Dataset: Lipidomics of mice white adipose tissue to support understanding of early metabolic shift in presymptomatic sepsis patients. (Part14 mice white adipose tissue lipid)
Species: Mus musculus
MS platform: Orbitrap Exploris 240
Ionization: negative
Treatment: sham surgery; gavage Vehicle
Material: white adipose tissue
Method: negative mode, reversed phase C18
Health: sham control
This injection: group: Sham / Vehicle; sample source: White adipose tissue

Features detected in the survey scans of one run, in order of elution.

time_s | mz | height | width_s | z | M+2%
247 | 299.043 | 1.7e5 | 6 | - | -
247 | 507.121 | 1.7e5 | 5 | 1 | 28
247 | 808.035 | 3.3e5 | 5 | 1 | -
247 | 224.027 | 3.1e5 | 5 | - | -
247 | 811.033 | 2.1e5 | 7 | - | -
248 | 817.502 | 2.7e5 | 5 | 1 | -
248 | 669.119 | 2.3e5 | 5 | 1 | 47
248 | 731.177 | 1.6e5 | 7 | 1 | -
249 | 745.118 | 1.1e6 | 4 | 1 | 57
249 | 655.068 | 3.2e5 | 5 | - | -
249 | 656.068 | 2.5e5 | 5 | - | -
249 | 657.067 | 1.8e5 | 5 | 1 | -
249 | 662.476 | 1.8e5 | 5 | 1 | -
249 | 723.148 | 1.6e5 | 12 | - | -
249 | 758.080 | 1.3e6 | 5 | 1 | 68
249 | 768.109 | 5.8e5 | 5 | 1 | 43
249 | 544.157 | 3.8e5 | 4 | 1 | 89
249 | 667.195 | 1.8e5 | 4 | 1 | 37
250 | 739.156 | 1.2e6 | 5 | 1 | 38
250 | 519.103 | 7.1e5 | 6 | 1 | 29
250 | 748.052 | 6.5e5 | 5 | 1 | 95
250 | 752.047 | 2.7e5 | 4 | 1 | 13
251 | 803.104 | 5.4e5 | 4 | 1 | 62
251 | 255.822 | 2.1e5 | 39 | - | -
252 | 713.146 | 1.7e5 | 4 | 1 | 44
252 | 744.047 | 2.2e5 | 7 | 1 | 77
253 | 558.173 | 4.7e5 | 5 | 1 | 94
253 | 487.345 | 1.7e5 | 4 | 1 | -
254 | 568.202 | 2.3e5 | 5 | - | -
254 | 688.434 | 3.4e5 | 5 | 1 | 15
255 | 818.066 | 9.4e5 | 4 | 1 | 81
255 | 799.140 | 7.6e5 | 4 | 1 | 54
255 | 810.035 | 5.8e5 | 4 | 1 | 48
255 | 808.037 | 5.2e5 | 4 | 1 | -
255 | 828.094 | 4.3e5 | 5 | 1 | 50
255 | 341.049 | 1.8e5 | 8 | - | -
256 | 664.434 | 3.1e5 | 5 | 1 | 11
256 | 793.502 | 1.7e5 | 5 | 1 | -
258 | 595.100 | 2.7e5 | 7 | 1 | 35
258 | 655.067 | 5.6e5 | 4 | 1 | 46
258 | 239.949 | 3.2e5 | 37 | - | -
258 | 819.517 | 3.1e5 | 5 | 1 | -
258 | 748.115 | 2.8e5 | 3 | 1 | -
258 | 715.125 | 2.3e5 | 5 | 1 | -
258 | 688.491 | 2.1e5 | 5 | 1 | -
258 | 670.121 | 2.0e5 | 9 | - | -
258 | 727.107 | 1.7e5 | 3 | 1 | -
259 | 475.266 | 7.9e5 | 5 | 1 | -
259 | 484.162 | 6.9e5 | 5 | 1 | 69
259 | 474.133 | 6.4e5 | 5 | 1 | 90
259 | 207.837 | 5.5e5 | 39 | - | -
259 | 430.126 | 2.9e5 | 4 | 1 | 90
259 | 669.120 | 2.6e5 | 9 | - | -
259 | 231.917 | 2.3e5 | 36 | - | -
259 | 494.191 | 2.0e5 | 5 | 1 | 29
259 | 474.270 | 2.0e5 | 5 | - | -
259 | 483.166 | 1.9e5 | 5 | - | -
259 | 209.834 | 1.8e5 | 39 | - | -
259 | 473.137 | 1.6e5 | 5 | - | -
259 | 478.127 | 1.6e5 | 5 | - | -
260 | 655.159 | 1.2e6 | 6 | 1 | 39
260 | 570.173 | 5.4e5 | 3 | 1 | 101
260 | 574.451 | 2.6e5 | 5 | 1 | -
260 | 579.071 | 2.5e5 | 5 | 1 | 31
260 | 574.170 | 1.7e5 | 3 | - | -
260 | 717.104 | 6.8e5 | 8 | 1 | 60
260 | 580.202 | 2.6e5 | 4 | 1 | 63
260 | 653.088 | 2.4e5 | 6 | - | -
260 | 686.475 | 1.9e5 | 6 | 1 | -
260 | 507.121 | 1.9e5 | 8 | - | -
260 | 521.082 | 1.9e5 | 11 | 1 | 44
260 | 567.088 | 1.6e5 | 9 | 1 | -
261 | 789.144 | 1.0e6 | 6 | 1 | 52
261 | 229.920 | 3.4e5 | 37 | - | -
261 | 732.067 | 3.3e5 | 5 | 1 | 37
262 | 215.868 | 6.4e5 | 37 | - | -
262 | 461.116 | 5.1e5 | 5 | 1 | 26
262 | 849.110 | 4.7e5 | 5 | 1 | 71
262 | 731.065 | 4.1e5 | 5 | - | -
262 | 934.066 | 3.5e5 | 6 | 1 | 76
262 | 779.115 | 2.5e5 | 6 | 1 | 89
262 | 761.148 | 2.0e5 | 8 | 1 | 69
262 | 562.168 | 1.1e6 | 5 | 1 | 11
262 | 559.306 | 4.8e5 | 5 | 1 | -
262 | 612.210 | 4.8e5 | 4 | 1 | 53
262 | 602.181 | 4.2e5 | 5 | 1 | 100
262 | 486.348 | 3.3e5 | 5 | - | -
262 | 556.178 | 2.3e5 | 5 | 1 | -
262 | 555.333 | 2.2e5 | 4 | - | -
262 | 583.177 | 1.9e5 | 4 | - | -
262 | 572.198 | 1.9e5 | 3 | - | -
263 | 603.314 | 2.9e5 | 5 | 1 | -
263 | 581.180 | 2.1e5 | 5 | - | -
264 | 924.037 | 9.4e5 | 6 | 1 | 101
264 | 905.113 | 8.7e5 | 7 | 1 | 61
264 | 938.093 | 2.4e5 | 6 | 1 | 81
264 | 203.074 | 1.9e5 | 7 | - | -
264 | 857.132 | 1.8e5 | 4 | 1 | -
264 | 821.117 | 1.8e5 | 5 | - | -
264 | 774.528 | 1.7e5 | 4 | - | -
